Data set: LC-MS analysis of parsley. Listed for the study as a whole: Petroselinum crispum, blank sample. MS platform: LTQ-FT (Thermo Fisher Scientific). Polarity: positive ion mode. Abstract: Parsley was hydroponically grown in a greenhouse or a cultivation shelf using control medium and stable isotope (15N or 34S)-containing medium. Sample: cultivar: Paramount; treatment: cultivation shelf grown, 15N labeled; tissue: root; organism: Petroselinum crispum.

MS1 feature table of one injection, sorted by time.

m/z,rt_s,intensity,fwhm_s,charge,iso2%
561.3656,3716,2.4e4,17,-,-
690.5274,3716,2.3e4,13,-,-
517.7147,3716,2.3e4,18,-,-
113.9327,3716,2.3e4,17,-,-
567.2314,3716,2.3e4,15,-,-
562.3086,3716,2.3e4,17,-,-
750.2011,3716,2.2e4,18,-,-
283.8739,3716,2.2e4,13,-,-
519.2103,3716,2.2e4,18,-,-
614.7389,3716,2.0e4,18,-,-
967.4159,3716,2.0e4,18,-,-
277.0962,3716,1.9e4,15,-,-
959.6680,3716,1.9e4,17,-,-
516.9703,3716,1.8e4,18,-,-
142.5033,3716,1.8e4,15,-,-
570.2856,3716,1.7e4,18,-,-
561.3315,3716,1.7e4,17,-,-
748.6386,3716,1.7e4,18,-,-
612.6435,3716,1.7e4,17,-,-
677.0208,3716,1.7e4,17,-,-
562.0705,3716,1.6e4,17,-,-
577.3823,3716,1.6e4,17,1,-
565.1704,3716,1.6e4,15,-,-
1149.6145,3716,1.6e4,11,-,-
747.0826,3716,1.6e4,18,-,-
560.3182,3716,1.6e4,18,-,-
675.7480,3716,1.6e4,17,-,-
573.3760,3716,1.5e4,13,-,-
567.2818,3716,1.5e4,13,-,-
736.5639,3716,1.5e4,18,-,-
673.2169,3716,1.4e4,18,-,-
481.1322,3716,1.4e4,18,-,-
1120.5998,3716,1.4e4,18,-,-
577.5610,3716,1.4e4,11,-,-
227.8648,3718,9.7e4,9,-,-
1134.5029,3718,9.6e4,9,-,-
379.9411,3718,9.6e4,9,1,-
126.4904,3718,7.4e4,9,-,-
162.6645,3718,7.3e4,9,-,-
568.2273,3718,6.9e4,9,-,-
